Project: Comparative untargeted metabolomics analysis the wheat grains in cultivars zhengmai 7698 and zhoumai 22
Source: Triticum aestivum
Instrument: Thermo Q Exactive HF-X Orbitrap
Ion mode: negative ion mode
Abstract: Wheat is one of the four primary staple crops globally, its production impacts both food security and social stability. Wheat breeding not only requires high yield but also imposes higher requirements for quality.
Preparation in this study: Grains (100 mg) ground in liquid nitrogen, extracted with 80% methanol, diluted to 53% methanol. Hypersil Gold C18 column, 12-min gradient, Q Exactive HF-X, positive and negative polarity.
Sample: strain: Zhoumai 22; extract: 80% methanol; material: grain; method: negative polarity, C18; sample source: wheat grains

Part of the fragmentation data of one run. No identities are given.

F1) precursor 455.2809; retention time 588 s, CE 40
# MZ  Relative intensity
109.065  100
112.985  89
114.990  32
123.045  33
135.046  36
151.041  25
152.049  19
179.035  58
181.052  37
207.031  22
300.968  36
301.013  37
301.259  23
411.331  25

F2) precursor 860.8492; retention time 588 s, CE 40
# MZ  Relative intensity
78.958  58
96.969  10
152.997  13
214.916  100
241.013  18
245.059  7
279.235  17
280.240  13
281.253  32
282.255  15
300.994  33
459.556  8
811.521  10

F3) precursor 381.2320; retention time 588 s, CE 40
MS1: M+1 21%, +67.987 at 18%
# MZ  Relative intensity
60.907  1
79.957  3
96.959  38
122.976  3
174.957  1
176.962  1
300.993  7
335.333  8
340.992  2
360.996  2
381.232  100

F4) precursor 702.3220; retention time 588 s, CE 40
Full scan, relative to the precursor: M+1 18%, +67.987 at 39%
# MZ  Relative intensity
52.931  17
96.104  18
112.985  33
300.994  100
335.911  17
433.863  18

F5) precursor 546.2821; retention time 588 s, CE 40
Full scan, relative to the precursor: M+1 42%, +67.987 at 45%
# MZ  Relative intensity
78.958  59
96.969  4
152.995  24
171.006  21
196.143  3
231.830  4
280.239  4
300.974  13
440.440  4
478.294  100

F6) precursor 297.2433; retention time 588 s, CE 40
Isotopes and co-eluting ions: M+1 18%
# MZ  Relative intensity
92.927  3
102.957  3
132.981  5
149.010  9
160.978  8
214.226  3
214.251  35
228.966  4
228.991  5
251.238  18
256.985  3
264.988  8
276.995  8
297.244  100

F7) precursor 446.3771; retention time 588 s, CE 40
# MZ  Relative intensity
66.057  4
111.918  3
123.044  5
135.081  6
146.960  43
162.070  4
163.076  100
174.955  88
174.977  9
186.940  7
242.943  40
245.304  3
300.998  21
310.957  6

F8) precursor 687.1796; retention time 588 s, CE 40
# MZ  Relative intensity
67.986  9
78.959  10
112.985  19
152.997  36
227.035  12
255.233  77
279.235  20
301.003  13
437.040  10
438.872  10
472.263  9
483.274  100

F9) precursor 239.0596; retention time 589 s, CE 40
# MZ  Relative intensity
74.990  3
91.021  7
102.956  49
112.986  5
218.990  5
222.993  3
223.028  100

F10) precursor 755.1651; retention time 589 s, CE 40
# MZ  Relative intensity
64.036  15
78.958  72
112.985  18
152.996  60
180.000  18
255.236  60
279.233  100
300.984  87
483.279  43

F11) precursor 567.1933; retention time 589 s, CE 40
# MZ  Relative intensity
78.958  26
112.986  4
152.995  32
158.978  9
220.984  8
224.072  7
226.968  5
281.249  56
282.252  65
301.006  9
310.956  4
431.223  5
506.325  25
507.329  100

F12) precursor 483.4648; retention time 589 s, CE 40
# MZ  Relative intensity
78.958  12
152.995  30
227.032  4
255.233  100
279.233  5
415.225  3

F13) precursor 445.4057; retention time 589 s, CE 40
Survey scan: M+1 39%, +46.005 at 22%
# MZ  Relative intensity
55.018  3
81.033  2
95.049  1
104.953  7
112.985  3
123.044  6
172.941  2
214.234  1
240.931  3
300.997  6
309.206  1
389.382  1
427.323  2
445.407  100

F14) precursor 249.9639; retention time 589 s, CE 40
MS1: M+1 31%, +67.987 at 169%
# MZ  Relative intensity
81.963  4
112.985  96
113.988  100
159.121  5
169.048  3
181.978  6
205.161  6
219.091  4
219.942  4

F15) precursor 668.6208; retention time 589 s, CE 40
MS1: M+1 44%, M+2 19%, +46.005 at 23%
# MZ  Relative intensity
58.938  7
187.155  8
223.843  8
255.235  9
300.997  50
323.337  23
369.341  16
668.621  100

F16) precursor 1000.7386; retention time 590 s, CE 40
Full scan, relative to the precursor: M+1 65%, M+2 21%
# MZ  Relative intensity
78.958  14
152.996  7
214.028  16
214.054  48
279.233  100
301.001  15
345.301  4
529.993  4
671.733  4
723.857  4
890.183  4
1000.739  57

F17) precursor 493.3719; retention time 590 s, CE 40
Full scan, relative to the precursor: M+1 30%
# MZ  Relative intensity
112.986  7
191.152  3
215.272  21
300.987  9
314.021  2
337.190  5
351.206  9
365.220  4
433.010  3
493.373  100

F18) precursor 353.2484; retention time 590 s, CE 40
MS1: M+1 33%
# MZ  Relative intensity
88.039  7
96.959  4
148.957  6
213.921  1
213.945  5
213.965  7
213.987  3
214.015  2
215.252  4
216.946  3
300.982  3
309.284  1
337.223  4
353.249  100

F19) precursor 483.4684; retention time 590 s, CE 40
# MZ  Relative intensity
78.958  12
152.995  31
216.214  3
227.033  4
255.233  100

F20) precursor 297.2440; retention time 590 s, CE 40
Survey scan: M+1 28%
# MZ  Relative intensity
92.927  4
132.981  5
149.009  12
160.978  7
173.022  2
183.012  2
228.992  6
251.238  18
256.988  7
264.989  6
276.994  6
279.238  3
281.021  2
297.244  100

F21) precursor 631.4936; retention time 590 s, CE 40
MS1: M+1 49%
# MZ  Relative intensity
116.144  20
156.947  21
157.118  21
211.085  21
300.966  68
301.010  100
301.221  64
400.847  21
420.669  20

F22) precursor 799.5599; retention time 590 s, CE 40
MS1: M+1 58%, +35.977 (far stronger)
# MZ  Relative intensity
60.086  44
74.963  48
136.039  51
142.853  51
255.235  100
300.966  97
301.017  87
512.189  51

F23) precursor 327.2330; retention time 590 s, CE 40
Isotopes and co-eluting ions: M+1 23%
# MZ  Relative intensity
59.013  10
121.102  1
177.166  2
191.182  1
214.186  12
214.210  4
229.196  7
249.189  1
283.210  2
283.243  44
301.001  4
327.233  100

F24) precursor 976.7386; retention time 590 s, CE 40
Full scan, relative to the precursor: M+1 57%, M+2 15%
# MZ  Relative intensity
78.958  18
152.997  5
255.233  46
279.233  100
300.981  7
976.739  65

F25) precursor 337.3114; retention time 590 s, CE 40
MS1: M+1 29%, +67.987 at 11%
# MZ  Relative intensity
75.008  1
96.959  3
132.980  1
225.225  1
293.290  1
297.000  1
301.003  2
337.312  100

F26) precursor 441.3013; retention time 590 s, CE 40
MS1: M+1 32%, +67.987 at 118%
# MZ  Relative intensity
107.049  17
109.065  20
146.962  5
174.958  5
271.211  5
287.243  4
289.254  7
300.986  8
304.920  5
369.285  4
379.307  6
382.288  9
397.311  67
441.302  100

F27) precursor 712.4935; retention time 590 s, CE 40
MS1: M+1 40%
# MZ  Relative intensity
54.982  14
78.959  57
152.995  92
253.217  100
255.236  46
279.233  88
300.992  48
710.030  18
712.498  98

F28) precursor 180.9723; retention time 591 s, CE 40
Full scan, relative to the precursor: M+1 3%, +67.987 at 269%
# MZ  Relative intensity
112.985  100
149.009  3

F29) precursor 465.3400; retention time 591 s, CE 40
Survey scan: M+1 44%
# MZ  Relative intensity
67.887  1
214.142  19
301.001  6
323.173  5
337.184  12
351.206  4
442.700  1
465.340  100

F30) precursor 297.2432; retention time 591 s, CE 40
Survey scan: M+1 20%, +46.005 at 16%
# MZ  Relative intensity
132.981  4
141.875  2
149.009  13
160.978  7
183.013  3
228.967  2
228.991  4
251.238  18
256.985  4
264.989  7
276.991  3
279.236  3
281.018  3
297.243  100

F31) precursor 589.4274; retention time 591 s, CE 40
# MZ  Relative intensity
112.985  100
133.029  3
180.972  20
248.960  52
300.977  4
316.948  26
384.938  4
589.429  10

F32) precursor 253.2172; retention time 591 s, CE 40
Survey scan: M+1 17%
# MZ  Relative intensity
83.050  1
235.211  1
253.217  100

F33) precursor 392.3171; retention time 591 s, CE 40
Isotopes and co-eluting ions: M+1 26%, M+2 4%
# MZ  Relative intensity
130.086  95
392.318  100

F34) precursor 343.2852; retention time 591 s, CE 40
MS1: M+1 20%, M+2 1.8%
# MZ  Relative intensity
72.992  26
75.008  9
300.996  2
343.286  100

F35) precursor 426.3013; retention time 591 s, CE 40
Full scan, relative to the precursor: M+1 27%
# MZ  Relative intensity
58.029  2
72.009  4
91.054  5
147.044  20
164.071  46
290.256  2
300.978  4
426.302  100

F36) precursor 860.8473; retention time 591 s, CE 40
# MZ  Relative intensity
78.958  100
96.969  23
152.995  35
223.003  10
241.012  49
242.018  9
279.233  60
280.236  32
281.248  54
282.257  29
300.984  48
313.855  7
710.559  9
710.681  13

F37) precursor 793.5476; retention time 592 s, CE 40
# MZ  Relative intensity
112.985  33
130.885  25
248.961  27
279.236  80
281.252  91
300.988  100
507.529  27

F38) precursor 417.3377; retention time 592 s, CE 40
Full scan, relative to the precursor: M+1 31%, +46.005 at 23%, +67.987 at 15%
# MZ  Relative intensity
52.902  1
108.020  10
149.061  1
150.032  1
152.995  6
155.001  2
213.830  1
279.234  9
280.241  6
281.240  26
301.001  2
335.753  1
389.343  16
417.338  100

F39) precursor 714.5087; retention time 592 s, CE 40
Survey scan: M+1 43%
# MZ  Relative intensity
78.958  35
152.995  43
216.105  3
216.127  11
216.148  4
255.233  100
279.235  4
300.980  6
458.261  3
714.509  60

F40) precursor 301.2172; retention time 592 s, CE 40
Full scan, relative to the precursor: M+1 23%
# MZ  Relative intensity
215.933  2
215.958  1
301.217  100

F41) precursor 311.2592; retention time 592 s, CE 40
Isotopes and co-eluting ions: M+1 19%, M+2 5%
# MZ  Relative intensity
118.965  6
146.960  42
149.096  7
174.955  78
242.943  6
267.270  11
293.248  4
301.002  4
311.259  100

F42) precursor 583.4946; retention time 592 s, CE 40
# MZ  Relative intensity
146.960  44
174.955  100
217.960  12
242.943  44
253.217  14
300.994  3
310.930  22
378.916  9

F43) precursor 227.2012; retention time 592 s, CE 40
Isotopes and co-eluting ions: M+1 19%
# MZ  Relative intensity
78.958  7
86.993  4
102.989  5
114.988  7
130.983  32
142.993  5
152.995  19
158.978  41
163.000  4
178.994  4
181.074  3
206.990  4
210.977  4
227.202  100

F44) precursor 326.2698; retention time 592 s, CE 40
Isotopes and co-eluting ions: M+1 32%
# MZ  Relative intensity
74.024  33
145.942  17
146.939  14
213.930  26
213.950  91
213.971  100
213.994  43
214.019  18
214.077  16
300.996  56
326.275  85

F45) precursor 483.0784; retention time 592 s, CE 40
# MZ  Relative intensity
78.958  10
152.995  26
213.940  7
213.978  4
227.033  4
255.204  3
255.233  100
300.999  5

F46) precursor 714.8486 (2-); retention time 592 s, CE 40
# MZ  Relative intensity
152.995  29
255.233  100
279.233  4
458.266  4

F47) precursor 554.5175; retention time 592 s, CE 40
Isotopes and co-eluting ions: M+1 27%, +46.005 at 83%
# MZ  Relative intensity
78.958  4
225.225  4
237.223  5
254.250  13
255.233  23
267.233  16
269.250  9
280.266  11
296.261  11
298.275  24
300.994  23
310.276  13
522.491  5
554.516  100

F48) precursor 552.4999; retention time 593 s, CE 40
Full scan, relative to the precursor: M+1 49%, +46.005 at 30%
# MZ  Relative intensity
65.898  2
66.928  3
78.958  9
152.995  15
214.030  11
214.056  33
225.222  13
255.234  14
256.237  33
301.003  10
484.277  44
552.501  100

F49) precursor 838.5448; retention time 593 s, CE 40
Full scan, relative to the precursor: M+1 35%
# MZ  Relative intensity
78.958  46
83.046  15
213.179  16
255.236  22
256.242  23
300.984  100
383.014  15
448.509  16
710.741  33

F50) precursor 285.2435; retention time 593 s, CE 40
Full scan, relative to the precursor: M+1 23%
# MZ  Relative intensity
120.962  2
148.957  4
178.994  2
216.946  2
216.992  2
237.223  3
239.213  2
239.238  51
264.993  2
285.244  100

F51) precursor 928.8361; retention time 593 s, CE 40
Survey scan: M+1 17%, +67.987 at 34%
# MZ  Relative intensity
77.544  6
88.851  5
103.237  6
106.718  5
213.892  100
245.126  6
261.432  5
300.978  24

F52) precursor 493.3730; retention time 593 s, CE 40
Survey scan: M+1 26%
# MZ  Relative intensity
79.956  2
112.986  5
149.814  2
180.848  2
288.905  2
288.941  3
300.990  14
314.859  2
337.190  6
350.838  2
351.199  10
365.222  5
493.372  100

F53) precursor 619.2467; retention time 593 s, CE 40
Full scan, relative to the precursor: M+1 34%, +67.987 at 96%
# MZ  Relative intensity
74.968  32
78.959  49
90.927  36
141.127  36
198.129  35
208.239  36
245.079  35
247.194  38
255.237  100
300.977  73
301.041  42
483.276  84

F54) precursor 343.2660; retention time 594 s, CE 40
# MZ  Relative intensity
72.992  100
75.008  40
122.038  3
135.046  4
216.272  5
300.985  4
301.259  5

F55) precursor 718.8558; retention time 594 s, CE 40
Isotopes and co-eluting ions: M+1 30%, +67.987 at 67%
# MZ  Relative intensity
78.959  73
152.997  58
174.957  28
216.059  24
216.082  92
216.104  98
216.131  26
255.233  100
256.240  89
257.242  34
300.971  45
301.013  47
631.479  25
709.657  24

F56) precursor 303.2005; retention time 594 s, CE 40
# MZ  Relative intensity
59.013  57
79.957  9
205.196  20
259.243  100
285.227  8
300.977  12
301.014  7
303.197  48

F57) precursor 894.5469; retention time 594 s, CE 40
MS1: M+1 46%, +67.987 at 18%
# MZ  Relative intensity
300.942  26
300.997  100
348.043  22
474.366  21
478.495  20
586.923  22
750.112  22
869.837  21

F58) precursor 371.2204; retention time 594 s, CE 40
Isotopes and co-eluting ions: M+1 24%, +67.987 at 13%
# MZ  Relative intensity
59.013  5
112.986  4
214.272  17
259.244  6
300.995  5
303.233  100
371.220  69

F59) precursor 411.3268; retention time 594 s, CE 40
# MZ  Relative intensity
78.958  8
109.065  2
152.995  9
154.000  3
155.001  7
223.260  2
300.988  12
343.293  3
347.335  4
353.290  2
355.306  6
383.296  2
395.296  16
411.328  100

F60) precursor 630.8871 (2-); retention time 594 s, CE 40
# MZ  Relative intensity
104.215  11
112.975  12
112.984  17
154.787  11
240.500  14
264.500  14
279.234  24
290.949  13
300.989  100
370.675  13
439.069  13
565.956  14
710.485  35

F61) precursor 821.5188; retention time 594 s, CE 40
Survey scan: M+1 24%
# MZ  Relative intensity
93.913  11
183.087  13
281.251  14
301.001  100
392.251  13
577.301  15
711.097  41

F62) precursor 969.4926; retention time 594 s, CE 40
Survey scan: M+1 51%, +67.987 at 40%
# MZ  Relative intensity
113.327  13
232.376  13
242.386  15
252.726  15
300.985  100
711.143  33

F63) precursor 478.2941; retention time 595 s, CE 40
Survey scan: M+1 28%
# MZ  Relative intensity
78.958  79
96.968  7
152.995  23
171.006  29
281.249  3
300.996  3
404.263  3
478.294  100

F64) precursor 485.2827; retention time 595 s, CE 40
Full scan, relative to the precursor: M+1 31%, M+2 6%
# MZ  Relative intensity
53.920  4
53.923  1
62.963  2
78.959  1
255.235  1
257.243  1
280.127  1
300.968  1
301.011  1
421.318  1
469.251  3
485.283  100

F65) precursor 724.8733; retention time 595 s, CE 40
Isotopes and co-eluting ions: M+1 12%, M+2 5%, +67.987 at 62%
# MZ  Relative intensity
60.033  15
63.023  12
112.985  73
300.982  100
316.951  32
710.621  38

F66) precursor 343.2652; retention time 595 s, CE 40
# MZ  Relative intensity
72.992  100
75.008  36
81.034  4
122.038  5
135.045  5
216.022  28
255.911  3
300.985  7
301.257  6
302.991  4
323.006  4

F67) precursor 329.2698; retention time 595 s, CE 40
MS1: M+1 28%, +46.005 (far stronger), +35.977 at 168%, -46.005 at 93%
# MZ  Relative intensity
72.992  24
75.008  6
90.933  4
146.924  3
156.991  2
192.931  5
240.992  4
268.986  4
285.265  2
288.991  2
301.002  7
309.001  3
329.270  100

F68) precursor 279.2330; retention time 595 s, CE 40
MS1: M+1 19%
# MZ  Relative intensity
238.996  1
259.003  1
279.233  100

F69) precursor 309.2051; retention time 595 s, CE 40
# MZ  Relative intensity
96.959  35
104.953  52
110.975  5
112.986  7
172.942  5
204.991  5
215.911  23
240.991  5
241.217  100
268.986  5
288.993  5
291.201  4
301.001  4
309.210  61

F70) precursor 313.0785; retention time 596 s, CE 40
# MZ  Relative intensity
74.990  21
91.021  87
93.001  6
215.147  27
252.992  4
255.233  26
265.256  4
272.999  4
283.232  3
283.264  100
293.001  3
297.050  4
300.990  7

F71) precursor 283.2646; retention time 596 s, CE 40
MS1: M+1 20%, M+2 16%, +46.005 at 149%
# MZ  Relative intensity
94.967  2
108.907  2
194.990  3
202.996  2
214.994  2
216.991  4
222.982  2
223.003  3
226.246  2
235.002  3
242.989  3
262.995  2
266.964  2
283.268  100

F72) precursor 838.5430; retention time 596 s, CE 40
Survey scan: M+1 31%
# MZ  Relative intensity
60.064  21
78.958  48
96.969  24
161.997  25
230.208  31
256.237  29
282.254  27
300.982  100
367.301  26
709.647  27

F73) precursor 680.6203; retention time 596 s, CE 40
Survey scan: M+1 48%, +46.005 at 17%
# MZ  Relative intensity
73.028  8
158.832  3
213.890  50
223.208  7
253.218  11
265.219  4
300.975  9
337.348  33
365.345  7
383.354  23
417.127  3
438.395  4
468.095  3
680.620  100

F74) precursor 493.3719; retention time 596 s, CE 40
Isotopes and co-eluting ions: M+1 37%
# MZ  Relative intensity
112.986  4
136.143  1
293.979  2
300.986  5
337.189  5
351.204  5
365.219  3
493.372  100

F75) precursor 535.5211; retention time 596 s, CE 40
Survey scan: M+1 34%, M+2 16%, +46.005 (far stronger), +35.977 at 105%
# MZ  Relative intensity
134.969  2
198.013  3
210.997  2
254.249  12
262.997  5
297.291  69
300.962  3
300.997  9
330.986  5
398.974  8
466.551  3
516.528  3
535.521  100

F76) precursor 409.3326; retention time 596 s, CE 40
# MZ  Relative intensity
78.958  45
96.968  4
152.995  100
255.232  4
301.005  4
363.329  6
409.337  30

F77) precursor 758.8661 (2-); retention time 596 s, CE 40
# MZ  Relative intensity
109.163  10
186.494  11
216.211  100
279.232  18
300.978  17
301.013  13
311.509  12
501.045  12

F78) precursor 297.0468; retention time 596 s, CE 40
# MZ  Relative intensity
92.927  9
132.982  12
149.009  43
160.978  18
216.191  15
216.230  5
228.991  5
248.999  5
253.258  12
256.984  8
264.986  25
276.993  11
281.019  11
297.047  100

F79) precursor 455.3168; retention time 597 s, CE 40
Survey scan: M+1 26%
# MZ  Relative intensity
109.065  29
112.984  82
114.989  35
180.974  11
182.978  9
220.101  26
248.965  16
250.968  20
300.998  9
353.290  10
355.306  17
395.297  37
411.327  97
455.319  100

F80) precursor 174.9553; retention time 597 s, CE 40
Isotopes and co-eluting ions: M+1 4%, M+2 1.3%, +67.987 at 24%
# MZ  Relative intensity
118.965  31
146.960  100
160.976  6
174.955  17

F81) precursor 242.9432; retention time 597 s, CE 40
# MZ  Relative intensity
118.965  15
146.960  76
160.977  3
174.955  100

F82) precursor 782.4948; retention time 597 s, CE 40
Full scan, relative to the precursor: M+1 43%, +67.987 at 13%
# MZ  Relative intensity
152.997  16
179.858  14
255.237  44
300.987  100
636.040  13
709.532  29

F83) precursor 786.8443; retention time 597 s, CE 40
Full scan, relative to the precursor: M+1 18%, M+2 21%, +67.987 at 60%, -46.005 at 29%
# MZ  Relative intensity
62.489  13
62.492  35
70.499  12
225.585  15
258.512  13
281.252  16
300.997  100
340.481  14
709.820  23

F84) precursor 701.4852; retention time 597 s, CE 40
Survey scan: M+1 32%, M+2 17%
# MZ  Relative intensity
62.021  15
127.971  17
180.055  17
190.950  18
191.944  18
241.220  28
255.235  27
285.310  16
300.997  100
361.776  18
701.493  25

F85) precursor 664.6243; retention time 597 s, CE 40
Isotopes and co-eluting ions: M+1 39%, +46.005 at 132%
# MZ  Relative intensity
125.097  29
201.113  19
255.236  36
267.237  26
301.001  33
365.345  19
406.378  13
408.392  26
420.391  24
441.493  10
664.626  100

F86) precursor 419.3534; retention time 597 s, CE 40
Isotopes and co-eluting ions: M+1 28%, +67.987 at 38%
# MZ  Relative intensity
84.092  1
300.976  7
358.991  2
398.989  3
419.356  100

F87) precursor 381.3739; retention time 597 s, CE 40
# MZ  Relative intensity
79.957  11
95.951  6
96.959  100
122.975  5
146.961  8
149.098  7
174.958  15
176.962  14
205.162  15
300.982  29
313.276  6
335.331  50
360.996  7
375.412  6

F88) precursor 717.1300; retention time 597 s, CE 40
# MZ  Relative intensity
78.958  41
80.963  3
96.969  3
152.995  47
154.000  4
255.233  100
256.236  42
257.239  17
300.994  8
460.286  3

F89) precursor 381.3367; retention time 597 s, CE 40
# MZ  Relative intensity
79.957  10
96.959  100
146.962  10
149.098  12
176.961  13
205.163  17
214.873  9
214.906  31
214.948  7
283.267  11
301.000  10
335.333  48
340.991  9
381.339  69

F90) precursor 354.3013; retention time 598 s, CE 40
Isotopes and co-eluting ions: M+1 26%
# MZ  Relative intensity
116.071  82
300.977  3
310.312  8
354.302  100

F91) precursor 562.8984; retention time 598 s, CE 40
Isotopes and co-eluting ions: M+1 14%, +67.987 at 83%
# MZ  Relative intensity
86.986  8
112.985  51
154.963  6
154.975  26
156.018  5
159.160  6
159.193  6
214.046  100
222.964  24
290.949  52
300.989  27
301.029  6
358.942  13
397.817  7
